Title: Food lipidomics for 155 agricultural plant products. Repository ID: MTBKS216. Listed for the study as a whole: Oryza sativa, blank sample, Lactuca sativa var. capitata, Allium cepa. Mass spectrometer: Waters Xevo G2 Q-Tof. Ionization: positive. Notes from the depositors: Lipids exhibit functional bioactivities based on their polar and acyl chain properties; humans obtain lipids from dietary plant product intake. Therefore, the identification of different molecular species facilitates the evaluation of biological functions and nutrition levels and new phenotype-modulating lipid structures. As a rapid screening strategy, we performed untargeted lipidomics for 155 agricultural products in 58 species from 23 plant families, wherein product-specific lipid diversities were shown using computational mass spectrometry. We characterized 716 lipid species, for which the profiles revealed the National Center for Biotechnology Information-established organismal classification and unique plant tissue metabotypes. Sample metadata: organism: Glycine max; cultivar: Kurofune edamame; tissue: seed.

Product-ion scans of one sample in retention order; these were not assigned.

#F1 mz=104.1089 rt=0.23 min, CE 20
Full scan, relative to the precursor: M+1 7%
104.0990;29%|104.1081;100%

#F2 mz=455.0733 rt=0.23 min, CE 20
123.0854;17%|139.0852;23%|199.0735;19%|255.0703;100%|264.0880;17%

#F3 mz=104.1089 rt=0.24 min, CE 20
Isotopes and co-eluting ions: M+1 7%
104.1090;100%|104.1147;33%

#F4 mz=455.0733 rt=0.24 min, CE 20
127.1097;22%|133.0318;18%|171.0719;100%|235.1695;57%|255.0630;83%|413.2685;28%

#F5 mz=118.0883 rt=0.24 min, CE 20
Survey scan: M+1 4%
118.0789;66%|118.0924;100%

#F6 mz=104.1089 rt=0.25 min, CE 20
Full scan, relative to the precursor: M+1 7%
104.1076;100%|104.1180;13%

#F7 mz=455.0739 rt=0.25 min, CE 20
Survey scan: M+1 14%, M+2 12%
123.0785;6%|134.0392;5%|137.0176;12%|140.8675;5%|171.0460;5%|179.1001;10%|199.0634;5%|211.0966;7%|225.1052;5%|240.0828;6%|255.0590;88%|255.0714;100%|271.0503;5%|421.2641;5%

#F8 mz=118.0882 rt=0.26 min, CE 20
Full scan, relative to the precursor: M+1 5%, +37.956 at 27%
118.0858;100%

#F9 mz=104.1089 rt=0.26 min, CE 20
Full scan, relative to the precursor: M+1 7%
104.1076;100%|104.1144;28%

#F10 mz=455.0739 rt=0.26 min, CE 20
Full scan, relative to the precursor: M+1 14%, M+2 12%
109.1005;24%|147.1190;9%|177.0143;10%|185.0393;9%|197.1327;24%|199.0758;18%|212.0806;14%|255.0599;39%|255.0747;100%|273.0669;8%

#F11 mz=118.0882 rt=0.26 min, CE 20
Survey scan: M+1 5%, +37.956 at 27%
103.0618;36%|118.0899;100%

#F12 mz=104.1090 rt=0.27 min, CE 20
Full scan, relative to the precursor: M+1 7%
100.1731;3%|104.1099;100%

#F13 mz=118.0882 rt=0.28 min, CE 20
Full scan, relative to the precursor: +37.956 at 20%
100.0749;22%|118.0899;100%

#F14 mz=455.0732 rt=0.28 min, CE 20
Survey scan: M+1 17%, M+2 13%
114.0954;6%|114.8973;11%|143.0534;6%|193.9599;11%|205.0731;7%|255.0649;100%

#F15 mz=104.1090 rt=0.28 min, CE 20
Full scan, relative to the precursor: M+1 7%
104.1090;100%|104.1159;14%

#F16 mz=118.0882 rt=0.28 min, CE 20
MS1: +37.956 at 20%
118.0861;100%|118.1024;40%

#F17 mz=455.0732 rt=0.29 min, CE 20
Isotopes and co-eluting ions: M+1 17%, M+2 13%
133.0315;18%|199.0871;22%|255.0462;19%|255.0703;100%|293.0380;22%

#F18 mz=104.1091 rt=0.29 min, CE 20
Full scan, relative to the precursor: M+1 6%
104.1088;100%

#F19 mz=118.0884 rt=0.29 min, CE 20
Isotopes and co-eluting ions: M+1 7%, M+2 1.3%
102.8124;38%|118.0882;100%

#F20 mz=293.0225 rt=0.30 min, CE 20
109.1032;28%|123.0808;81%|150.0276;100%|183.0652;62%|183.0718;31%|253.1041;31%

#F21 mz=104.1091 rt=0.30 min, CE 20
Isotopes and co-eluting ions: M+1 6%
104.1061;100%

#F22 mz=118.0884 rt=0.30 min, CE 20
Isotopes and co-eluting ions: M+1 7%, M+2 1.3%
118.0892;91%|118.0979;100%

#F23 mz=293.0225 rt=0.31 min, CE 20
101.0651;83%|107.0907;71%|123.0629;100%|123.0784;57%|140.0361;57%|141.0597;66%|163.0370;60%

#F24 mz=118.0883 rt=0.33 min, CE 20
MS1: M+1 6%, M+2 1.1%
118.0851;100%

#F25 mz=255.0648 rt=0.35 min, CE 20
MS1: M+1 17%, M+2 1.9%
128.0631;23%|135.1139;13%|137.0255;46%|138.0299;9%|152.0565;25%|152.0668;12%|153.0698;15%|181.0634;17%|197.0643;9%|198.0763;8%|199.0687;14%|199.0810;30%|227.0654;11%|255.0624;100%

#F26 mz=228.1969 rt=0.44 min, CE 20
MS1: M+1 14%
107.0900;35%|109.1045;52%|110.1074;50%|111.0484;100%|113.0613;38%|121.0639;39%|123.0978;32%|123.1198;28%|125.0942;82%|139.0753;31%|151.1161;39%|151.1454;63%|153.0600;32%|178.9888;28%

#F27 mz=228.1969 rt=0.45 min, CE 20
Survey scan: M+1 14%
105.0775;14%|107.0870;14%|109.0987;61%|109.1058;33%|110.1042;14%|111.0803;26%|123.0804;36%|124.0852;100%|171.1317;33%|175.1491;16%|181.0613;16%|199.1074;15%

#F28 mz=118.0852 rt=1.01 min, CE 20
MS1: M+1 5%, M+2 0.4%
118.0851;100%

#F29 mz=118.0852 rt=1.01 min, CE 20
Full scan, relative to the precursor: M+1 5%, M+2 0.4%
118.0872;100%

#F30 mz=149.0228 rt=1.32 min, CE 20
108.9009;100%
